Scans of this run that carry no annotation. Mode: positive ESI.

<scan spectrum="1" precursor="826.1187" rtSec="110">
<mass_to_charge>130.0649 188.0712 189.0755 205.0993 206.0957 249.0596 540.0092 622.0290 623.0326</mass_to_charge>
<rel_int>0.04 0.37 0.04 0.13 0.04 0.04 0.03 1.00 0.11</rel_int>
</scan>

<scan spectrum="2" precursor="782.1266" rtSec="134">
<mass_to_charge>144.0810 145.0845 161.1085 622.0300</mass_to_charge>
<rel_int>1.00 0.11 0.16 0.15</rel_int>
</scan>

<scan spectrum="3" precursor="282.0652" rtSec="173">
<mass_to_charge>97.0665 107.0867 149.0056 151.0241 166.0315 178.0348 180.0459 193.0413 195.0591 208.0421 209.0447 234.0242 235.0543 236.0571 237.0540</mass_to_charge>
<rel_int>0.03 0.03 0.05 0.03 0.33 0.14 0.04 0.32 0.06 0.11 0.03 0.04 1.00 0.19 0.05</rel_int>
</scan>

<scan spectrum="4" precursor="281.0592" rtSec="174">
<mass_to_charge>135.0271 149.0048 149.0687 161.0710 162.0787 166.0315 178.0318 180.0492 193.0422 194.0406 195.0609 207.0587 208.0407 234.0251 235.0552 236.0569 237.0489</mass_to_charge>
<rel_int>0.02 0.09 0.03 0.03 0.02 0.18 0.07 0.06 0.20 0.04 0.06 0.04 0.10 0.04 1.00 0.10 0.03</rel_int>
</scan>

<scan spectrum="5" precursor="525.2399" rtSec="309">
<mass_to_charge>144.0808 181.0814 190.0322 204.0486 207.0618 208.0609 232.0427 233.0464 234.0388 235.0546 235.1259 236.0558 249.0708 250.0728 251.0737 275.0872 507.2285 523.2195 525.2436</mass_to_charge>
<rel_int>0.04 0.05 0.10 0.03 0.08 0.04 0.94 0.18 0.03 0.39 0.04 0.07 1.00 0.16 0.04 0.03 0.05 0.03 0.10</rel_int>
</scan>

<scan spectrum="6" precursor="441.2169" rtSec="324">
<mass_to_charge>123.0414 179.0711 190.0326 204.0479 232.0435 233.0445 234.0396 235.0539 249.0695 250.0698 302.2823</mass_to_charge>
<rel_int>0.03 0.02 0.12 0.04 1.00 0.12 0.06 0.03 0.13 0.02 0.04</rel_int>
</scan>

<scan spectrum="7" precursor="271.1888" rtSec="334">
<mass_to_charge>88.0769 93.0709 97.0644 102.0908 106.0859 121.0995 212.2369 256.2662 271.1893</mass_to_charge>
<rel_int>0.37 0.08 0.10 0.14 0.40 0.07 0.07 1.00 0.79</rel_int>
</scan>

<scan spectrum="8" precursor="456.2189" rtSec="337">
<mass_to_charge>95.0626 117.0716 121.0694 123.0417 130.0649 144.0810 145.0858 165.0913 174.1053 184.0902 196.0871 197.0898 207.1090 209.0773 313.1450 314.1469 327.1651 339.1599 340.1621 456.2197</mass_to_charge>
<rel_int>0.03 0.04 0.03 0.03 0.03 0.73 0.06 0.02 0.02 0.04 1.00 0.18 0.03 0.03 0.94 0.15 0.06 0.22 0.06 0.60</rel_int>
</scan>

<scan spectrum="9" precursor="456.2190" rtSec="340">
<mass_to_charge>144.0810 184.0877 368.2951 369.2987 370.3051 385.3221 439.3674 440.3728</mass_to_charge>
<rel_int>0.03 0.02 1.00 0.29 0.04 0.06 0.30 0.09</rel_int>
</scan>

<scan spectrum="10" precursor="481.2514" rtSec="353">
<mass_to_charge>91.0534 119.0841 121.0642 136.0750 139.0738 144.0811 147.0832 155.0853 175.0232 190.0331 193.0424 204.0486 207.0589 209.0771 232.0438 233.0452 234.0382 235.0528 249.0705 250.0704 251.0666 338.2533 481.2529</mass_to_charge>
<rel_int>0.02 0.02 0.08 0.02 0.02 0.05 0.02 0.02 0.03 0.14 0.02 0.05 0.05 0.02 1.00 0.22 0.07 0.07 0.19 0.03 0.03 0.03 0.03</rel_int>
</scan>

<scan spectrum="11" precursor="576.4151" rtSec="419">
<mass_to_charge>95.0629 112.0882 123.0433 133.0997 147.1172 197.0809 200.0537 204.0438 211.0962 225.1180 231.1521 233.0862 245.1096 249.1632 250.1610 264.0743 266.1871 267.1916 293.1520 560.4201 573.3441 576.4147</mass_to_charge>
<rel_int>0.06 0.10 0.08 0.08 0.07 0.07 0.05 0.05 0.06 0.06 0.06 0.06 0.07 0.51 0.13 0.09 0.58 0.14 0.08 0.05 0.06 1.00</rel_int>
</scan>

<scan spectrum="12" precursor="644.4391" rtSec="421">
<mass_to_charge>123.0791 137.0577 137.0986 144.0826 193.0867 197.0786 223.0976 267.1201 295.1498 299.1796 300.1773 316.2012 317.1860 318.1886 334.2127 422.3164 627.4396 644.4442</mass_to_charge>
<rel_int>0.06 0.08 0.05 0.06 0.06 0.11 0.06 0.06 0.05 0.14 0.05 0.07 0.19 0.08 0.32 0.14 0.06 1.00</rel_int>
</scan>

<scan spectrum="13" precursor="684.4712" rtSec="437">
<mass_to_charge>112.0863 119.0895 123.0814 137.0606 195.0978 197.0771 209.0796 223.0979 236.1325 267.1221 325.1645 329.1570 339.2053 340.2102 357.2212 358.2165 374.2451 375.2499 397.1722 422.3190 684.4713</mass_to_charge>
<rel_int>0.05 0.04 0.04 0.05 0.04 0.05 0.06 0.04 0.04 0.06 0.04 0.05 0.09 0.04 0.29 0.06 0.24 0.09 0.04 0.04 1.00</rel_int>
</scan>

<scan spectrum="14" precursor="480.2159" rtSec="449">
<mass_to_charge>112.0758 121.0675 123.0437 123.0812 133.1007 144.0800 166.0529 170.0455 237.1125 407.1971 414.2994 480.2155</mass_to_charge>
<rel_int>0.04 0.04 0.07 0.05 0.05 0.11 0.07 0.05 0.04 0.04 0.05 1.00</rel_int>
</scan>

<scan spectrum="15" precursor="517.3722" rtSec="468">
<mass_to_charge>81.0686 123.0410 133.1005 144.0798 145.1013 204.0662 206.1276 351.2381 484.2786 514.2939 515.2968 517.3713</mass_to_charge>
<rel_int>0.01 0.02 0.01 0.05 0.01 0.02 0.01 0.01 0.01 0.16 0.11 1.00</rel_int>
</scan>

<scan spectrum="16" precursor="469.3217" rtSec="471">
<mass_to_charge>79.0538 91.0538 95.0867 105.0706 117.0711 123.0415 123.0813 129.0702 139.0857 141.0701 143.0720 144.0808 145.0839 156.0793 157.0977 158.0941 159.0903 159.1172 161.0953 181.0919 182.1016 183.1210 195.1023 201.1677 209.0821 211.1481 223.1495 264.1802</mass_to_charge>
<rel_int>0.04 0.04 0.04 0.04 0.03 0.04 0.04 0.04 0.07 0.03 0.03 1.00 0.11 0.03 0.03 0.05 0.03 0.02 0.02 0.02 0.02 0.03 0.03 0.03 0.04 0.02 0.03 0.03</rel_int>
</scan>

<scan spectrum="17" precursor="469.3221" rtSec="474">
<mass_to_charge>105.0678 117.0685 129.0694 131.0849 143.0744 144.0809 145.0850 157.1016 169.0991 171.1152 185.1313 211.1479 237.1109</mass_to_charge>
<rel_int>0.04 0.06 0.02 0.04 0.04 1.00 0.12 0.02 0.02 0.03 0.02 0.02 0.03</rel_int>
</scan>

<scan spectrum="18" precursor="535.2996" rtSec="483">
<mass_to_charge>79.0555 93.0694 105.0698 107.0856 117.0689 119.0851 121.1003 131.0859 133.1008 143.0851 145.1006 146.0599 147.1179 149.0062 157.1020 159.1172 166.0324 171.1185 173.1333 180.0480 185.1338 199.1467 208.0431 209.0468 210.0392 225.0694 226.0717 251.0497</mass_to_charge>
<rel_int>0.03 0.03 0.04 0.03 0.04 0.03 0.03 0.06 0.04 0.04 0.05 0.04 0.03 0.22 0.05 0.03 0.09 0.05 0.02 0.06 0.04 0.03 1.00 0.13 0.05 0.23 0.03 0.04</rel_int>
</scan>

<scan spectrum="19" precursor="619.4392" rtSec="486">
<mass_to_charge>144.0828 159.1205 179.0725 287.9474 289.1383 289.1891 331.9549 353.9557 393.9711 413.9753 415.9693 455.9888 475.9890 477.9860 540.0058 558.0176 559.0181 617.3229 617.3755 617.4688 619.4395</mass_to_charge>
<rel_int>0.02 0.01 0.01 0.01 0.01 0.01 0.01 0.01 0.01 0.01 0.01 0.01 0.01 0.04 0.07 0.03 0.01 0.01 0.01 0.01 1.00</rel_int>
</scan>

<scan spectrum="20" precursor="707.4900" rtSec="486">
<mass_to_charge>121.0655 123.0422 137.0565 179.1053 205.1243 293.1363 309.1297 436.3143 437.3238 461.2841 707.4925</mass_to_charge>
<rel_int>0.01 0.05 0.02 0.02 0.01 0.02 0.02 0.02 0.02 0.01 1.00</rel_int>
</scan>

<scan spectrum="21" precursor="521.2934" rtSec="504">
<mass_to_charge>91.0566 105.0691 117.0680 121.0641 121.1013 123.0809 129.0695 131.0865 132.0818 135.1170 143.0786 144.0807 145.0850 146.0591 147.1169 155.0873 159.0890 170.0951 180.0840 183.1169 188.0719 189.0768 209.0774 258.1274 260.1412 467.3114 518.3752 519.3350</mass_to_charge>
<rel_int>0.03 0.03 0.05 0.09 0.02 0.02 0.03 0.05 0.06 0.03 0.03 1.00 0.16 0.05 0.02 0.02 0.04 0.02 0.02 0.03 0.13 0.06 0.03 0.03 0.03 0.04 0.03 0.02</rel_int>
</scan>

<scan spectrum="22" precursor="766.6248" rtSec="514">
<mass_to_charge>368.2956 369.2990 370.3022 382.3120 383.3150 439.3702 456.3963 749.6024 750.6016 766.6251</mass_to_charge>
<rel_int>0.45 0.12 0.02 0.04 0.01 0.03 0.02 0.02 0.01 1.00</rel_int>
</scan>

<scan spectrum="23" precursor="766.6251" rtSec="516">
<mass_to_charge>368.2957 369.2989 370.3017 382.3116 383.3147 439.3695 456.3954 748.6144 749.6024 766.6251</mass_to_charge>
<rel_int>0.63 0.18 0.02 0.05 0.02 0.04 0.02 0.02 0.03 1.00</rel_int>
</scan>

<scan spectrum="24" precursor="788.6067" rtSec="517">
<mass_to_charge>112.0867 121.0648 137.0608 144.0809 173.1346 197.0793 420.2992 434.3002 479.3821 788.6060</mass_to_charge>
<rel_int>0.01 0.01 0.01 0.02 0.01 0.01 0.01 0.01 0.01 1.00</rel_int>
</scan>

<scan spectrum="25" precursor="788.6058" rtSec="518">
<mass_to_charge>105.0697 109.0650 120.0775 137.0573 145.0810 181.0863 193.0808 209.1231 235.1408 249.1109 253.1035 341.1585 402.2920 421.3132 434.3073 435.3005 439.3040 691.4013 748.5370 785.5106 786.4644 788.6060</mass_to_charge>
<rel_int>0.05 0.04 0.03 0.06 0.04 0.04 0.03 0.04 0.03 0.03 0.03 0.04 0.03 0.03 0.03 0.03 0.03 0.03 0.04 0.03 0.03 1.00</rel_int>
</scan>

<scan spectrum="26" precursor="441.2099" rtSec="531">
<mass_to_charge>95.0844 121.1067 123.0428 123.0802 137.0593 137.0949 153.0909 165.0539 183.0650 193.0858 195.1023 197.0824 209.0812 237.1084 249.1102 253.1057 255.1200 295.1517</mass_to_charge>
<rel_int>0.66 0.65 1.00 0.73 0.81 0.55 0.51 0.72 0.37 0.67 0.56 0.56 0.52 0.66 0.39 0.41 0.43 0.53</rel_int>
</scan>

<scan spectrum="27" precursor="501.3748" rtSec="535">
<mass_to_charge>123.0829 135.0813 137.0564 144.0824 209.0819 223.0914 237.1081 255.1192 501.3752</mass_to_charge>
<rel_int>0.04 0.03 0.04 0.05 0.03 0.03 0.03 0.04 1.00</rel_int>
</scan>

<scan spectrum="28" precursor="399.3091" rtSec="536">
<mass_to_charge>105.0684 112.0849 121.1004 123.0420 126.0640 129.0709 131.0844 133.0993 164.0358 179.1071 399.3099</mass_to_charge>
<rel_int>0.06 0.06 0.12 0.12 0.06 0.06 0.12 0.07 0.06 0.07 1.00</rel_int>
</scan>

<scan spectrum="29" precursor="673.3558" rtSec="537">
<mass_to_charge>91.0556 112.0880 123.0426 137.0589 144.0795 159.1178 181.0850 191.1130 195.0991 209.0815 223.0970 237.1054 253.1135 277.1446 311.1446 323.1473 346.1031 347.1087 348.1012 363.1266 365.1956 380.1771 405.2651 639.4077 671.4485 673.3566</mass_to_charge>
<rel_int>0.02 0.03 0.03 0.02 0.03 0.02 0.02 0.02 0.04 0.04 0.04 0.03 0.03 0.02 0.06 0.02 0.35 0.10 0.04 0.03 0.02 0.03 0.02 0.02 0.02 1.00</rel_int>
</scan>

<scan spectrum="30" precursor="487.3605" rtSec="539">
<mass_to_charge>97.0623 109.0643 120.0828 121.1049 123.0403 137.0604 160.0791 181.0819 193.0834 195.0960 223.0936 297.1270 373.2153 418.3090 419.3139 454.2820 485.2996 485.3396 487.3608</mass_to_charge>
<rel_int>0.04 0.03 0.04 0.03 0.04 0.04 0.03 0.03 0.03 0.03 0.03 0.04 0.03 0.11 0.03 0.03 0.03 0.08 1.00</rel_int>
</scan>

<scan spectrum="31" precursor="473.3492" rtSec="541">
<mass_to_charge>91.0544 105.0696 107.0860 117.0705 131.0800 144.0809 145.0874 161.1317 197.0770 209.0773 471.3279 473.3476</mass_to_charge>
<rel_int>0.03 0.05 0.03 0.03 0.04 1.00 0.10 0.03 0.03 0.06 0.03 0.50</rel_int>
</scan>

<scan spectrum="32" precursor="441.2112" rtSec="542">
<mass_to_charge>95.0827 121.0631 123.0423 133.1034 137.0573 144.0850 179.0666 193.0854 195.1061 209.0772 237.1115 238.1386 239.0875 295.1515 439.2000 439.2444</mass_to_charge>
<rel_int>0.35 0.82 0.86 0.39 0.43 0.48 0.40 0.37 0.45 1.00 0.85 0.35 0.40 0.60 0.36 0.44</rel_int>
</scan>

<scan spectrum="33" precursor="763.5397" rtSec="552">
<mass_to_charge>121.0634 129.1006 149.0958 163.1093 185.0938 195.0997 197.0766 209.0794 243.1507 253.1172 295.1517 303.1586 323.1513 351.2319 365.2015 368.2972 385.1875 399.1996 665.4669 691.4774 705.4915 706.4968 725.4193 726.4410 761.3925 761.4557 761.5259 763.5379</mass_to_charge>
<rel_int>0.02 0.02 0.02 0.02 0.02 0.03 0.03 0.02 0.02 0.02 0.02 0.02 0.02 0.03 0.02 0.05 0.02 0.02 0.02 0.02 0.02 0.02 0.04 0.03 0.03 0.02 0.06 1.00</rel_int>
</scan>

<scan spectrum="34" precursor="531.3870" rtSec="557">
<mass_to_charge>95.0862 123.0407 144.0819 147.0810 156.0649 181.0820 183.0648 195.0986 197.0756 205.0903 209.0744 211.0932 237.1134 271.1122 327.1835 529.3450 529.4099 531.3865</mass_to_charge>
<rel_int>0.03 0.10 0.03 0.03 0.02 0.03 0.03 0.03 0.04 0.02 0.02 0.03 0.04 0.03 0.03 0.03 0.08 1.00</rel_int>
</scan>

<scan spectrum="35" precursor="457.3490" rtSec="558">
<mass_to_charge>97.0635 113.0586 121.0637 123.0418 179.1026 181.0511 181.0819 193.0844 195.1046 197.0781 237.1094 251.0913 251.1288 267.1219 409.3228 455.2605 455.3333 457.3499</mass_to_charge>
<rel_int>0.04 0.05 0.06 0.11 0.04 0.04 0.07 0.04 0.05 0.08 0.13 0.07 0.04 0.04 0.05 0.05 0.19 1.00</rel_int>
</scan>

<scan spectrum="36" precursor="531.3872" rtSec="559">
<mass_to_charge>105.0710 123.0409 137.0592 137.0976 147.0804 147.1187 151.0737 165.0927 173.0787 181.0805 197.0778 201.0743 209.0787 221.1147 237.1079 237.1481 255.1158 267.1169 311.2357 329.2554 434.3069 529.3284 529.3738 529.4216 531.3867</mass_to_charge>
<rel_int>0.02 0.03 0.02 0.02 0.10 0.02 0.02 0.05 0.02 0.03 0.05 0.02 0.05 0.03 0.03 0.02 0.03 0.02 0.02 0.03 0.02 0.02 0.03 0.07 1.00</rel_int>
</scan>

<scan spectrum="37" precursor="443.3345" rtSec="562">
<mass_to_charge>123.0430 138.0669 181.0873 193.0827 195.0964 197.0810 209.0785 237.1133 255.1241 441.2585 441.3170 443.3352</mass_to_charge>
<rel_int>0.05 0.03 0.04 0.02 0.02 0.03 0.02 0.05 0.04 0.03 0.03 1.00</rel_int>
</scan>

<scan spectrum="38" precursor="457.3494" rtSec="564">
<mass_to_charge>91.0532 95.0887 105.0696 120.0808 121.0636 123.0425 137.0578 151.0755 181.0822 191.0668 193.0812 195.1023 197.0795 197.1235 209.0769 221.1201 223.0966 235.1314 237.1044 325.1580 455.2233 455.3360 457.3495</mass_to_charge>
<rel_int>0.04 0.05 0.04 0.05 0.08 0.11 0.10 0.04 0.06 0.04 0.05 0.05 0.05 0.04 0.08 0.03 0.05 0.04 0.04 0.04 0.05 0.09 1.00</rel_int>
</scan>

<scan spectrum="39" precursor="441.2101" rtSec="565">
<mass_to_charge>121.0630 123.0421 137.0594 139.0744 144.0797 165.0561 178.0918 179.0665 181.0807 195.0995 197.0802 209.0807 211.0953 221.1169 235.1325 237.1078 251.1293 253.1435 255.1183 267.1248 295.1565 311.1464 439.2303</mass_to_charge>
<rel_int>0.27 1.00 0.34 0.28 0.39 0.49 0.31 0.39 0.65 0.27 0.23 0.35 0.25 0.39 0.23 0.90 0.44 0.56 0.34 0.34 0.21 0.23 0.56</rel_int>
</scan>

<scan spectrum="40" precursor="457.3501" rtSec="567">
<mass_to_charge>121.0676 123.0413 137.0568 144.0806 153.0531 181.0846 193.0863 197.0771 209.0829 223.0894 237.1113 251.1243 295.1542 455.3408 457.3514</mass_to_charge>
<rel_int>0.05 0.11 0.05 0.03 0.04 0.04 0.03 0.06 0.09 0.03 0.05 0.04 0.03 0.03 1.00</rel_int>
</scan>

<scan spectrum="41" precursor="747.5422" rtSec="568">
<mass_to_charge>88.1140 93.0692 117.0706 123.0409 137.0581 144.0820 181.0899 185.1315 195.1006 211.0964 223.0994 235.1288 368.2354 369.1906 381.2131 555.3864 637.4289 709.4449 729.5447 744.4055 744.5204 745.4019 745.5204 747.5427</mass_to_charge>
<rel_int>0.01 0.01 0.01 0.02 0.01 0.01 0.01 0.01 0.01 0.01 0.01 0.01 0.01 0.01 0.01 0.01 0.01 0.01 0.01 0.01 0.01 0.01 0.01 1.00</rel_int>
</scan>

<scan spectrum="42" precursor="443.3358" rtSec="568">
<mass_to_charge>123.0405 132.1032 133.1021 137.0540 145.1004 165.0526 181.0833 195.0984 197.0792 197.1156 209.0794 221.1145 223.0943 235.1336 237.1124 295.1587 441.2075 443.3341</mass_to_charge>
<rel_int>0.05 0.02 0.02 0.03 0.02 0.02 0.05 0.02 0.04 0.02 0.02 0.03 0.04 0.03 0.02 0.03 0.02 1.00</rel_int>
</scan>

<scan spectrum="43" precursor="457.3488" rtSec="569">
<mass_to_charge>121.0644 123.0426 123.0820 137.0585 151.0767 166.0552 197.0806 205.1192 209.0786 237.1077 255.1167 267.1209 269.1343 295.1511 455.3404 457.3502</mass_to_charge>
<rel_int>0.04 0.06 0.06 0.07 0.03 0.04 0.04 0.03 0.04 0.05 0.05 0.03 0.03 0.05 0.06 1.00</rel_int>
</scan>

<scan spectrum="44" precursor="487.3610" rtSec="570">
<mass_to_charge>123.0443 123.0818 137.0572 181.0832 183.0680 195.1031 209.0801 211.0916 223.0935 237.1117 431.3496 485.3435 487.3613</mass_to_charge>
<rel_int>0.03 0.03 0.02 0.02 0.02 0.02 0.03 0.03 0.02 0.02 0.02 0.02 1.00</rel_int>
</scan>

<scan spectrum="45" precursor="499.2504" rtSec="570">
<mass_to_charge>121.0617 123.0415 137.0594 139.0380 163.0724 165.0517 179.0691 181.0824 183.0591 193.0860 197.0790 209.0754 219.1748 237.1105 249.1113 253.0990 265.1016 267.1200 279.1214 283.1159 295.1163 295.1531 307.1495 309.1688 313.1606 497.3089</mass_to_charge>
<rel_int>0.20 1.00 0.30 0.15 0.25 0.18 0.32 0.39 0.15 0.29 0.52 0.19 0.17 0.47 0.19 0.16 0.22 0.23 0.21 0.23 0.17 0.28 0.15 0.17 0.14 0.16</rel_int>
</scan>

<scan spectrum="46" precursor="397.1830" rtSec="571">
<mass_to_charge>91.0551 95.0635 105.0690 107.0864 123.0411 123.1176 131.0842 139.0793 143.0864 145.1046 149.0968 156.1362 163.0755 179.1040 181.0835 193.0859 195.1022 197.0750 207.0988 209.0816 211.0953 223.0942 237.1106 267.1170 269.1448 323.1455 337.1622 395.1967</mass_to_charge>
<rel_int>0.43 0.37 0.73 0.58 1.00 0.43 0.40 0.43 0.38 0.55 0.52 0.45 0.38 0.39 0.46 0.80 0.48 0.47 0.54 0.73 0.49 0.41 0.81 0.50 0.39 0.42 0.34 0.40</rel_int>
</scan>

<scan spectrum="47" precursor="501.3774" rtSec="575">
<mass_to_charge>123.0401 139.0750 144.0827 167.0550 177.0866 181.0842 195.1002 197.0809 209.0802 209.1124 211.0941 223.0995 237.1081 239.0901 239.1275 251.1261 255.1173 283.1144 295.1522 369.1471 369.1870 499.2539 499.3596 501.3763</mass_to_charge>
<rel_int>0.04 0.03 0.07 0.03 0.03 0.05 0.05 0.04 0.05 0.03 0.03 0.03 0.03 0.03 0.03 0.03 0.04 0.03 0.04 0.03 0.04 0.04 0.06 1.00</rel_int>
</scan>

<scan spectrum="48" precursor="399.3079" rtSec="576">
<mass_to_charge>81.0706 88.1119 91.0554 119.0842 121.1026 123.0440 128.0629 131.0860 133.1030 137.0548 153.0541 179.0730 179.1071 181.0889 197.0779 209.0792 239.0863 255.1244 397.1845 397.2931 399.3085</mass_to_charge>
<rel_int>0.04 0.05 0.06 0.06 0.04 0.07 0.03 0.06 0.06 0.03 0.04 0.04 0.03 0.04 0.04 0.11 0.03 0.04 0.06 0.06 1.00</rel_int>
</scan>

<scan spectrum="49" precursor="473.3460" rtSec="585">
<mass_to_charge>113.0592 123.0413 133.1006 137.0585 137.0955 144.0814 145.0826 181.0837 195.0961 207.1009 209.0804 265.1021 267.1182 470.3334 471.3319 473.3454</mass_to_charge>
<rel_int>0.02 0.06 0.02 0.02 0.02 0.27 0.02 0.04 0.03 0.03 0.04 0.02 0.02 0.03 0.07 1.00</rel_int>
</scan>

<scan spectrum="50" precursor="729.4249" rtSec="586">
<mass_to_charge>117.0711 123.0407 129.0676 137.0580 251.1272 255.1201 325.2183 351.2296 365.2086 366.2136 367.2148 383.2164 385.1825 392.3893 393.3922 398.2387 401.1862 409.4155 410.4168 675.4381 685.4424 693.4478 694.4507 695.4579 726.4777 727.3970 727.4896 729.4247</mass_to_charge>
<rel_int>0.04 0.06 0.04 0.04 0.04 0.05 0.04 0.09 1.00 0.19 0.04 0.05 0.04 0.18 0.04 0.04 0.14 0.30 0.10 0.04 0.04 0.48 0.28 0.06 0.04 0.05 0.04 0.17</rel_int>
</scan>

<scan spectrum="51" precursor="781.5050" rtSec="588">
<mass_to_charge>195.0967 209.0802 379.1897 452.3128 515.3641 555.3943 717.5352 745.5269 746.5295 747.5375 778.5627 781.5069</mass_to_charge>
<rel_int>0.02 0.02 0.03 0.04 0.02 0.04 0.02 1.00 0.54 0.16 0.04 0.36</rel_int>
</scan>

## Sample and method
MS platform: maXis
Method: LC-MS/MS positive mode, maXis Q-ToF
Material: synthetic N-acyl amide mixture from C22:6 fatty acid
Run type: standard
Dataset: Synthetic mixtures of acyl amides
Accession: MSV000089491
